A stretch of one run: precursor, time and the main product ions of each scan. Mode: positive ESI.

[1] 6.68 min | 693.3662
633.3068:100.0
573.2854:73.6
634.3110:49.0
693.3663:39.8
574.2889:33.3
531.2370:21.9
311.2835:19.0
672.2766:14.8
601.2809:12.4
635.3142:12.0
591.2644:9.8
690.6160:9.6
575.2932:8.6
612.2532:8.1
559.2339:8.1
473.2308:7.2
532.2401:6.6
651.3187:6.6
592.2642:5.4
563.3032:5.2
691.6212:5.0
602.2839:4.9
560.2350:4.5
515.2418:4.4
503.2383:3.5
459.2153:3.4
312.2875:2.8
549.2480:2.7

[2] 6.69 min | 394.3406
394.3404:100.0
134.0718:14.4
323.2502:3.2
322.2438:2.6
135.0750:1.3
324.2537:0.7

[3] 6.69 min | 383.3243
109.0367:100.0
97.0351:82.8
383.3218:50.5
69.0353:28.4
111.0894:28.4
123.0544:14.4
271.1928:9.6
159.0948:9.2
95.0554:7.8
98.0373:6.2
81.0381:6.2
149.1093:5.6
109.0714:5.0
110.0413:4.9
171.0982:4.8
147.0931:4.7
161.1111:4.6
123.0911:4.3
173.1092:4.2
253.1792:4.2
185.1127:4.2
219.1571:4.0
133.0763:4.0
255.1954:4.0
237.0952:3.9
273.2082:3.7
381.1810:3.7
211.1293:3.5

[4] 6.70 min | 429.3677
165.0694:100.0
163.0899:18.8
177.0704:17.4
191.0872:17.2
205.1053:14.5
429.3665:12.9
149.0732:12.5
166.0736:10.6
219.1210:8.8
175.0908:5.6
137.0719:4.5
201.1097:4.4
135.0553:4.4
187.0919:4.2
233.1373:3.5
215.1267:3.3
177.1080:3.1
178.0751:3.1
109.0735:2.9
173.1130:2.8
206.1082:2.8
159.0955:2.8
247.1547:2.7
261.1706:2.6
179.0859:2.4
139.0521:2.3
173.0737:2.3
189.1086:2.2

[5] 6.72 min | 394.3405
394.3401:100.0
134.0716:16.0
323.2502:3.6
322.2433:3.1
135.0750:1.7
324.2536:0.7
109.0369:0.6

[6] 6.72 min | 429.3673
165.0695:100.0
177.0709:16.0
205.1046:15.6
191.0876:15.5
163.0901:14.8
149.0730:12.7
429.3667:11.6
166.0727:11.1
219.1215:7.1
175.0916:5.0
233.1373:3.9
187.0925:3.4
137.0715:3.4
201.1097:3.2
135.0549:3.0
177.1076:2.8
247.1556:2.7
173.1116:2.5
289.2037:2.5
139.0511:2.4
95.0558:2.2
159.0949:2.2
401.3349:2.1
164.0936:2.1
215.1237:2.1
173.0752:2.1
206.1079:2.0
178.0744:2.0

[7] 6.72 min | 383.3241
109.0367:100.0
97.0348:69.2
383.3245:28.4
69.0356:18.2
111.0892:18.1
123.0540:13.1
81.0375:8.3
79.0209:8.2
109.0737:6.8
271.1936:6.5
365.3147:6.2
95.0553:5.7
161.1105:5.3
253.1796:4.8
83.0534:4.3
147.0958:3.9
119.0591:3.7
83.0176:3.6
255.1977:3.4
110.0401:3.4
121.0369:3.2
199.1318:3.2
93.0391:3.1
173.1125:3.1
177.1067:3.1
145.0796:3.1
227.1644:3.1
209.0600:3.0

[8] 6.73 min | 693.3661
633.3066:100.0
573.2859:82.4
634.3105:45.2
574.2894:38.8
693.3669:30.3
531.2383:20.3
311.2840:15.9
601.2815:15.0
635.3146:11.3
591.2635:10.6
690.6144:10.4
473.2311:9.7
559.2324:7.6
691.6216:6.2
575.2925:6.2
532.2419:6.1
602.2813:4.5
515.2427:4.2
651.3164:3.9
503.2424:3.4
459.2145:3.3
592.2642:3.3
609.2724:3.1
563.2994:3.1
549.2432:3.0
560.2338:2.5
636.3101:2.4
312.2861:2.4

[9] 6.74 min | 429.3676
165.0696:100.0
163.0900:20.1
177.0709:19.4
191.0876:17.6
205.1043:16.4
149.0731:12.8
166.0733:12.3
429.3675:11.6
219.1221:8.2
175.0917:8.2
137.0718:5.9
135.0560:4.2
159.0949:3.9
201.1093:3.8
233.1378:3.8
187.0924:3.6
177.1066:3.3
173.1121:2.7
206.1078:2.6
192.0910:2.6
247.1552:2.5
189.1075:2.5
109.0738:2.3
275.1888:2.3
303.2200:2.2
173.0760:2.2
215.1265:2.1
289.2052:2.0

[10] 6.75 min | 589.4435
303.1456:100.0
589.4420:19.9
304.1488:19.7
261.0959:10.7
305.1521:2.5
321.1585:2.5
219.0838:1.5
195.0785:1.4
587.5052:1.3
571.4305:1.2
262.0977:1.1

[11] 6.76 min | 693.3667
633.3073:100.0
573.2851:74.5
634.3099:49.4
574.2896:31.6
693.3654:27.1
531.2369:15.8
601.2820:11.9
311.2842:11.7
635.3127:11.2
591.2620:9.0
473.2306:9.0
690.6173:7.7
602.2858:7.4
559.2323:7.3
575.2933:6.1
532.2413:5.7
691.6202:4.5
592.2814:3.5
651.3216:3.4
563.3018:3.3
459.2160:3.1
503.2454:3.1
515.2404:2.8
549.2455:2.5
560.2369:2.5
474.2321:2.2
652.3232:1.9
312.2886:1.9

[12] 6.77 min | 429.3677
165.0696:100.0
163.0902:19.3
177.0706:18.2
191.0880:16.8
205.1048:16.4
149.0731:13.3
429.3661:11.4
166.0731:10.8
219.1216:7.9
175.0909:6.1
137.0716:5.6
233.1381:4.4
201.1091:4.3
187.0923:4.0
177.1073:3.9
135.0558:3.7
159.0945:2.8
139.0511:2.7
189.1087:2.6
173.0748:2.6
206.1077:2.5
173.1125:2.5
289.2045:2.5
164.0937:2.4
95.0559:2.4
178.0741:2.3
247.1547:2.3
192.0911:2.2

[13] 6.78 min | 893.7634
429.3675:100.0
430.3711:34.5
165.0698:17.6
431.3752:5.0
163.0902:4.5
205.1053:2.4
166.0725:1.9
219.1209:1.9
401.3362:1.3
233.1377:1.3
411.3569:1.3
191.0874:1.3
289.2045:1.2
303.2213:1.1
177.0709:1.0

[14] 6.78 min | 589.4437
303.1458:100.0
589.4428:20.3
304.1488:17.0
261.0958:10.1
305.1512:2.4
321.1599:1.9
195.0809:1.2
587.4941:1.2
219.0822:1.1

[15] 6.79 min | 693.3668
633.3080:100.0
311.2843:92.9
573.2847:86.8
690.6207:73.1
634.3103:42.1
574.2862:40.6
691.6184:35.2
693.3732:29.4
635.3174:19.6
312.2887:16.9
531.2424:13.3
250.2006:12.9
575.2927:12.5
473.2304:9.9
691.4739:9.8
592.2595:9.5
591.2613:9.4
146.0941:8.6
689.6258:8.5
602.2797:7.6
109.0741:7.3
651.3198:7.2
601.2735:6.9
364.3156:6.5
164.0870:6.4
398.2477:6.1
560.2385:6.1
137.0706:5.8

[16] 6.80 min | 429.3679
165.0697:100.0
163.0904:18.0
177.0706:17.7
191.0878:16.3
205.1048:15.1
149.0733:12.8
429.3672:12.7
166.0733:11.6
219.1217:7.8
137.0716:6.5
175.0919:5.7
201.1094:4.5
135.0554:4.4
233.1377:4.0
177.1070:3.9
187.0923:3.6
173.1115:3.4
159.0944:3.2
164.0937:3.0
139.0512:2.9
95.0555:2.8
206.1089:2.7
189.1079:2.6
192.0909:2.4
173.0755:2.3
289.2027:2.3
179.0865:2.3
247.1557:2.2

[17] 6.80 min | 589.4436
303.1453:100.0
589.4427:22.2
304.1496:18.4
261.0954:10.8
321.1573:2.9
587.4983:2.7
219.0824:2.5
587.4269:2.2
262.1021:1.9
305.1537:1.7
485.3837:1.5
195.0815:1.3
571.4268:1.2
558.0120:1.0

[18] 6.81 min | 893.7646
429.3673:100.0
430.3701:29.9
165.0693:18.0
431.3732:5.1
163.0905:4.4
166.0727:2.7
205.1049:2.0
411.3560:1.7
219.1208:1.6
275.1870:1.4
289.2069:1.3
149.0729:1.2
401.3362:1.1
303.2199:1.1
191.0871:1.0
233.1387:1.0

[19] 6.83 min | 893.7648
429.3670:100.0
430.3708:33.8
165.0695:18.5
431.3738:5.8
163.0901:4.6
205.1048:2.2
166.0731:2.2
219.1211:2.0
411.3561:1.5
289.2050:1.2
233.1376:1.2
401.3370:1.2
303.2208:1.1

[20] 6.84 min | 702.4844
702.4846:100.0
380.2132:5.5
667.2679:3.6
355.0605:2.7
417.2949:2.7
668.2720:2.5
416.1889:2.5
299.0482:2.3
381.2123:2.3
700.4786:2.2
607.2523:1.9
308.1604:1.8
669.2665:1.8
418.1848:1.8
700.5552:1.8
382.2090:1.6
699.6899:1.5
415.0276:1.4
700.6579:1.4
699.5599:1.4
359.0272:1.4
519.3070:1.2
609.2385:1.2
699.5109:1.1
371.0582:1.1
371.1014:1.1
666.4989:1.0
613.5869:1.0

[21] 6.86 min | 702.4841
702.4841:100.0
667.2682:6.2
380.2096:5.8
669.2722:4.5
607.2453:4.1
668.2673:3.6
382.2068:2.6
608.2488:2.5
609.2429:2.4
308.1649:2.4
299.0499:2.3
416.1885:1.8
700.4723:1.7
635.2454:1.7
417.2892:1.6
418.1876:1.5
700.5367:1.5
223.0483:1.4
355.0576:1.4
381.2105:1.4
167.0343:1.2
700.7007:1.2
519.3082:1.2
247.1139:1.1
636.2482:1.1
613.5952:1.1
699.2993:1.0
699.6823:1.0

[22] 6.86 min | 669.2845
669.2849:100.0
627.2375:32.3
609.2648:27.2
283.2521:21.7
311.2838:20.3
567.2168:19.5
610.2651:14.7
628.2385:13.3
629.2344:11.5
568.2202:7.2
611.2598:7.0
573.2855:6.9
633.3097:6.7
569.2181:6.6
312.2864:6.4
284.2578:6.3
634.3192:5.6
667.2842:4.2
607.2823:3.5
626.2269:3.5
400.2878:3.4
630.2421:3.1
667.5449:3.1
666.5309:3.0
364.3122:2.9
589.4396:2.9
503.2404:2.8
592.2651:2.8

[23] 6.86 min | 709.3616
607.2917:100.0
709.3607:90.2
608.2971:45.1
563.3004:38.9
503.2415:25.5
706.4893:22.2
565.2472:19.2
707.1555:17.6
564.3026:14.1
649.3044:12.6
707.4781:10.9
504.2447:10.8
609.2991:10.2
566.2459:8.7
705.4946:8.6
580.3006:7.9
364.3167:7.0
667.3220:7.0
521.2495:6.7
300.1088:6.5
565.3098:6.1
706.6567:5.7
650.2993:5.6
629.1858:5.5
427.2118:5.4
623.3307:4.9
707.6706:4.9
622.3360:4.5

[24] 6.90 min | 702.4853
702.4844:100.0
667.2691:20.6
668.2715:16.1
607.2455:14.8
669.2660:12.7
608.2513:7.0
609.2437:6.2
635.2429:4.8
637.2454:3.7
670.2693:3.5
308.1630:3.2
565.1988:2.8
593.1964:2.6
699.2953:2.3
299.0510:2.2
625.2230:2.0
594.2016:2.0
700.2991:1.8
355.0599:1.8
610.2515:1.8
636.2426:1.8
700.5508:1.7
627.2110:1.6
700.6351:1.6
700.4678:1.5
699.6929:1.5
566.2046:1.5
595.1894:1.5

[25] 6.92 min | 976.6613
695.5010:100.0
272.1154:80.3
568.3999:55.8
696.5048:47.3
822.6045:46.0
164.0854:38.2
823.6060:24.4
569.4023:22.3
693.4852:19.5
300.1131:15.0
273.1200:14.1
566.3852:13.7
820.5862:12.1
540.4048:11.2
697.5050:10.3
694.4852:9.8
109.0004:9.2
824.6072:7.5
538.3888:6.0
821.5931:5.8
567.3835:4.9
570.4120:4.9
541.4036:4.9
224.1472:3.7
163.0789:3.5
290.1252:3.2
288.1453:3.0
554.3244:2.9

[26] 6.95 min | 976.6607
695.5017:100.0
272.1153:80.7
693.4836:57.5
568.4003:51.5
164.0853:48.3
822.6016:46.9
696.5046:44.7
566.3829:31.0
820.5899:31.0
694.4872:29.0
823.6059:28.8
569.3994:19.9
821.5947:17.0
300.1124:13.3
567.3853:12.6
273.1177:11.8
538.3843:11.1
224.1485:11.0
540.4019:10.4
697.5056:10.2
824.6092:9.9
165.0890:5.9
108.9995:5.7
541.4074:5.3
570.4036:5.0
375.2842:4.5
163.0776:4.4
288.1485:4.4

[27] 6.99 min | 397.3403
109.0370:100.0
97.0348:79.7
397.3405:45.2
69.0359:24.0
83.0537:15.4
110.0390:12.2
123.0545:11.2
395.3427:10.7
98.0376:9.7
125.1074:9.2
159.0955:8.1
95.0553:8.0
394.3387:7.1
327.2553:6.9
81.0380:6.2
253.1803:4.8
109.0720:4.8
145.0785:4.6
107.0567:4.4
173.1113:4.4
147.0919:3.7
175.1255:3.7
394.3995:3.7
135.0928:3.7
149.1102:3.5
79.0231:3.2
187.1301:3.2
189.1433:3.2

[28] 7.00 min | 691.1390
691.1387:100.0
357.0597:8.5
688.6174:7.5
223.0473:7.1
301.0483:6.9
356.0626:6.2
299.0521:6.1
355.0620:6.0
300.0506:4.5
225.0285:4.5
225.0417:4.2
224.0491:4.0
689.6209:3.9
164.0853:3.6
281.0396:2.8
431.0799:2.5
358.0591:2.5
179.0512:2.3
373.0914:2.1
227.0232:2.0
286.9955:1.9
361.0161:1.9
226.0290:1.8
566.3843:1.7
283.0355:1.6
284.9988:1.5
282.0388:1.3
372.0943:1.3

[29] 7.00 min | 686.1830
355.0619:100.0
299.0507:93.6
223.0471:76.6
356.0624:38.0
225.0275:37.4
300.0510:24.4
284.9976:23.9
429.0829:23.7
281.0389:23.2
359.0205:22.1
371.0934:20.7
357.0595:19.2
224.0488:17.8
297.0707:15.3
301.0490:12.7
430.0860:8.7
372.0963:8.0
227.0222:7.4
282.0418:7.3
226.0290:6.9
285.9973:6.8
207.0146:6.7
266.9871:6.6
360.0208:6.5
373.0753:5.7
431.0787:5.7
666.4736:5.6
298.0724:5.1

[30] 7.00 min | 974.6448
693.4854:100.0
566.3827:67.4
164.0854:60.8
694.4886:55.1
820.5884:52.6
538.3863:31.0
567.3864:25.2
821.5899:24.7
695.4910:15.0
375.2827:13.1
179.0512:9.4
357.2717:7.6
822.5946:7.6
539.3897:7.1
293.2014:5.7
568.3851:5.4
165.0898:4.8
224.1454:4.6
696.4985:4.4
153.0325:3.5
651.4762:3.5
288.1491:3.4
569.4016:3.3
358.2745:2.9
376.2872:2.9
540.3954:2.8
273.2483:2.7
231.1236:2.6

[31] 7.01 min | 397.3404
109.0370:100.0
97.0352:73.8
397.3390:40.5
83.0540:15.8
69.0356:14.5
123.0547:12.6
395.3431:7.2
125.1069:5.6
81.0382:5.6
110.0399:5.0
161.1097:4.7
135.0930:4.3
133.0768:4.0
147.0936:3.8
98.0383:3.5
201.1459:3.4
327.2578:3.4
253.1792:3.3
105.0410:3.3
79.0227:3.0
83.0173:3.0
70.0394:2.9
109.0733:2.9
271.1969:2.8
394.3455:2.7
95.0555:2.7
107.0569:2.6
159.0935:2.6

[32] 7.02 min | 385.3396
109.0368:100.0
97.0351:53.9
385.3393:33.7
123.0545:15.9
367.3274:12.2
159.0950:8.2
163.0900:7.3
110.0403:6.6
149.1093:6.5
135.0924:6.3
81.0374:6.0
109.0737:5.6
121.0746:5.5
177.1070:4.8
95.0565:4.7
147.0948:4.6
241.1806:4.5
255.1979:4.5
185.1118:4.3
145.0786:3.9
107.0579:3.9
119.0583:3.7
368.3316:3.6
175.1275:3.6
133.0774:3.6
187.1295:3.5
201.1445:3.5
98.0398:3.2

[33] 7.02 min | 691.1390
691.1385:100.0
357.0587:11.7
223.0474:8.9
299.0523:8.1
355.0619:7.5
301.0493:7.0
356.0630:6.9
225.0432:5.5
300.0517:4.9
688.6165:4.0
224.0482:3.9
358.0605:3.0
431.0813:2.8
373.0912:2.5
689.6230:2.5
284.9991:2.4
361.0186:2.2
226.0283:2.0
283.0379:2.0
281.0384:2.0
286.9962:1.9
227.0247:1.7
359.0221:1.7
285.9989:1.5
297.0724:1.5
432.0832:1.5
359.0597:1.4
282.0381:1.4

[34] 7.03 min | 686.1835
355.0617:100.0
299.0506:83.6
223.0475:74.0
225.0273:36.4
356.0616:33.5
300.0514:24.1
284.9982:22.4
281.0392:21.2
429.0837:21.2
357.0591:19.6
371.0932:19.0
359.0204:18.5
224.0485:15.7
297.0709:15.1
301.0493:9.9
430.0844:8.7
372.0940:7.7
226.0286:7.1
207.0150:7.0
282.0403:6.8
341.0103:6.2
266.9850:6.1
285.9976:5.9
360.0206:5.4
361.0179:5.3
373.0812:4.8
73.0135:4.7
431.0811:4.7

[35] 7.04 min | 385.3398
109.0368:100.0
97.0352:52.0
385.3390:34.5
123.0541:16.8
367.3286:12.2
163.0901:7.9
95.0557:7.9
149.1094:7.5
110.0409:6.0
121.0743:6.0
81.0378:5.8
109.0728:5.6
107.0576:5.6
147.0930:5.5
133.0768:5.4
177.1074:5.1
159.0950:5.0
119.0587:4.6
163.1262:4.5
123.0907:4.4
98.0383:4.3
173.1121:4.1
213.1477:4.0
145.0778:4.0
135.0921:3.9
199.1289:3.8
161.1114:3.8
241.1793:3.8

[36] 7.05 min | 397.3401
109.0368:100.0
97.0353:75.1
397.3401:51.3
83.0536:18.4
69.0353:18.3
123.0546:12.6
98.0388:8.7
395.3462:8.5
125.1057:7.2
110.0408:6.7
394.3378:6.6
79.0206:4.4
271.1912:4.1
163.0910:3.9
161.1100:3.8
149.1073:3.8
171.0978:3.8
81.0383:3.8
159.0946:3.7
135.0917:3.6
327.2586:3.4
119.0587:3.4
145.0766:3.3
123.0913:3.3
147.0938:3.2
253.1810:3.2
70.0407:3.0
175.1271:2.9

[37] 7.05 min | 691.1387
691.1387:100.0
357.0598:11.5
223.0476:10.1
299.0516:8.6
355.0616:7.8
301.0493:7.0
356.0620:6.8
300.0506:6.5
225.0376:5.0
224.0479:4.0
688.6165:3.6
358.0585:3.4
431.0824:3.2
281.0388:2.9
286.9954:2.7
226.0275:2.6
373.0890:2.5
227.0235:2.4
302.0489:2.3
283.0378:2.3
284.9986:2.2
689.6241:2.1
361.0182:2.0
359.0203:1.7
360.0188:1.6
282.0392:1.5
297.0699:1.4
285.9996:1.3

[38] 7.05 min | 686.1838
355.0613:100.0
299.0509:87.0
223.0474:69.1
356.0627:38.2
225.0275:36.1
300.0512:24.0
284.9976:22.7
429.0826:22.2
357.0596:21.8
281.0381:21.3
371.0938:19.2
359.0203:18.0
224.0483:15.1
297.0713:15.0
301.0484:12.5
430.0848:9.4
372.0938:7.5
226.0275:6.9
266.9846:6.4
282.0395:5.9
360.0226:5.8
431.0817:5.3
373.0814:5.2
285.9973:5.1
298.0725:5.0
73.0136:5.0
207.0138:4.9
341.0106:4.7

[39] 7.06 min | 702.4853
702.4849:100.0
417.2938:13.2
308.1650:10.8
418.2942:4.1
310.1620:3.6
309.1673:2.3
250.2018:1.9
219.1565:1.5
414.3698:1.1
699.5358:1.0
700.5621:0.7
311.1656:0.7
146.0941:0.7
299.0490:0.7
121.0748:0.7
191.1621:0.7
220.1595:0.6
100.0837:0.6
700.6470:0.6
432.3833:0.6
357.0589:0.6
419.2957:0.6
223.0500:0.6
699.6765:0.6
165.1056:0.5
429.3666:0.5
700.4664:0.5

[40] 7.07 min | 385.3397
109.0369:100.0
97.0350:60.5
385.3395:38.7
123.0544:18.7
367.3282:11.9
110.0401:8.8
95.0557:7.5
109.0734:6.0
81.0375:5.8
159.0942:5.7
163.0893:5.6
147.0934:4.8
133.0772:4.8
149.1093:4.7
145.0781:4.7
135.0921:4.5
123.0908:4.3
121.0754:4.3
173.1127:4.2
177.1071:4.2
119.0587:4.1
107.0578:4.1
255.1959:4.1
241.1793:4.0
213.1467:3.7
199.1293:3.6
161.1109:3.4
105.0411:3.3

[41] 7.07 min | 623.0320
623.0316:100.0
540.0038:83.6
477.9856:32.4
558.0151:27.4
475.9897:18.5
393.9638:17.2
455.9824:14.4
415.9665:11.3
413.9716:10.6
331.9442:9.6
541.0063:9.1
351.9516:7.8
457.9803:5.8
289.9321:5.0
269.9235:4.0
353.9469:3.6

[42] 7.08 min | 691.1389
691.1389:100.0
357.0599:13.7
299.0514:9.9
355.0615:9.0
223.0471:8.9
301.0498:8.5
356.0613:7.8
300.0521:6.8
225.0414:5.6
224.0477:4.6
688.6166:4.6
281.0379:3.5
431.0809:3.5
227.0252:2.9
284.9971:2.9
226.0287:2.7
358.0580:2.6
689.6218:2.6
285.9978:2.4
373.0896:2.4
283.0367:2.3
286.9962:2.0
302.0490:2.0
371.0927:1.9
361.0166:1.9
359.0204:1.7
282.0408:1.7
297.0700:1.5

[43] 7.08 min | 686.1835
355.0614:100.0
299.0506:89.0
223.0472:70.7
356.0621:36.9
225.0269:34.8
284.9978:25.3
281.0390:23.5
300.0520:21.3
357.0591:19.0
359.0210:18.4
429.0822:18.3
371.0924:18.1
297.0713:16.0
224.0484:14.5
301.0480:12.0
282.0391:8.1
430.0859:8.1
372.0946:6.6
226.0272:6.4
266.9863:6.3
207.0155:6.2
73.0132:5.8
360.0211:5.7
285.9977:5.7
373.0893:5.6
341.0085:5.4
219.1578:5.1
298.0727:5.1

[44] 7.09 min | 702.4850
702.4852:100.0
417.2921:15.8
308.1653:12.3
250.2021:5.4
219.1567:5.0
310.1624:3.8
418.2973:3.6
309.1677:2.3
121.0748:2.1
251.2041:2.1
220.1610:1.9
109.0730:1.5
107.0573:1.4
191.1606:1.3
355.0627:1.3
163.1261:1.2
414.3713:1.1
288.1799:1.0
656.2772:1.0
432.3776:0.9
700.6662:0.9
699.4139:0.9
194.1350:0.9
201.1475:0.8
311.1658:0.8
700.6324:0.7
699.5569:0.7
408.3422:0.7

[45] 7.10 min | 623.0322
623.0317:100.0
540.0042:90.3
477.9854:32.9
558.0156:26.9
475.9899:18.7
393.9637:17.7
455.9832:17.5
415.9662:13.7
413.9706:10.9
541.0056:10.2
331.9447:9.5
351.9517:7.3
289.9312:6.4
457.9792:5.1
478.9877:3.8
395.9594:3.7

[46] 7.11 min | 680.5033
250.2021:100.0
219.1575:91.0
191.1604:26.3
121.0745:24.5
128.0810:21.7
251.2048:21.1
107.0573:20.0
109.0732:19.2
163.1275:16.2
408.3394:13.8
201.1462:13.3
114.0637:13.0
135.0906:10.8
123.0906:10.6
142.0986:10.4
220.1610:9.9
163.0896:8.7
311.2837:7.9
156.1165:7.6
161.1103:7.6
377.2955:6.7
194.1351:6.7
177.1073:6.4
286.1822:6.4
299.0550:6.1
192.1629:5.7
359.2827:4.6
147.0936:4.6

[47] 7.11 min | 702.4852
702.4860:100.0
417.2916:17.3
308.1646:13.7
219.1580:7.1
250.2021:6.4
418.2961:4.3
310.1613:4.2
121.0742:3.8
251.2067:2.8
191.1611:2.5
414.3630:2.2
109.0731:2.1
309.1660:1.9
699.5729:1.9
163.0901:1.8
355.0599:1.7
107.0568:1.6
220.1595:1.6
163.1268:1.5
432.3795:1.5
299.0476:1.4
700.6235:1.4
699.6770:1.3
123.0920:1.2
142.0995:1.2
700.5431:1.2
419.2967:1.2
700.5835:1.2

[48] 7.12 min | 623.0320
623.0315:100.0
540.0037:94.6
477.9853:36.0
558.0149:27.6
393.9631:19.7
455.9820:19.5
475.9895:18.8
415.9667:13.6
413.9708:13.5
331.9445:11.7
541.0063:9.9
289.9316:7.4
457.9807:6.8
351.9523:6.1
353.9474:4.2
373.9568:4.1
269.9238:4.0
287.9362:3.8
395.9623:3.7
291.9276:3.7

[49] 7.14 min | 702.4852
702.4850:100.0
250.2015:31.8
219.1575:26.8
417.2901:23.2
251.2051:14.0
308.1644:11.5
220.1612:11.4
128.0809:9.6
121.0735:9.3
355.0613:8.4
107.0575:7.7
109.0734:7.3
699.4098:7.2
310.1609:6.5
418.2907:5.9
309.1662:5.7
191.1606:5.6
123.0922:5.5
700.5597:5.1
699.6927:4.8
163.1270:4.7
201.1454:4.5
699.5343:4.4
163.0908:4.3
414.3660:4.1
161.1098:4.0
700.6774:3.9
700.6088:3.8

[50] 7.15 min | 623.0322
623.0318:100.0
540.0038:96.7
477.9866:33.3
558.0150:29.9
393.9635:23.4
475.9897:21.6
455.9844:18.3
415.9668:14.0
413.9709:13.4
331.9437:12.0
541.0079:9.8
351.9520:7.8
289.9312:6.2
457.9812:6.2
353.9478:4.8
269.9223:4.8
287.9354:4.8
290.9147:4.5
333.9398:4.3
395.9587:4.1
373.9570:4.0
125.9657:3.9
291.9268:3.8
329.9481:3.7

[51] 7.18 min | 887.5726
591.2603:100.0
609.2708:50.9
592.2629:42.1
887.5724:22.4
610.2734:18.9
608.2624:15.0
531.2365:13.9
559.2332:11.1
869.5620:10.3
549.2488:10.2
593.2665:8.3
870.5680:6.6
532.2432:5.3
548.2405:3.9
611.2744:3.8
560.2358:3.3
550.2512:2.9
590.2524:2.3
515.2431:2.0
871.5623:1.8
503.2376:1.7
594.2709:1.3
607.2546:1.3
558.2319:1.3
533.2456:1.1
575.2644:1.0

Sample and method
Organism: Moorena bouillonii
Acquired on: impact HD
Extract: dichloromethane-methanol (2:1)
Latitude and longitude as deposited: 13.44 N, 144.64 E
Shrimp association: shrimp
Setting: Guam
Material: cyanobacterial biomass
Dataset: Moorena bouillonii extracts
Keywords: Cyanobacterium, Moorena bouillonii
Repository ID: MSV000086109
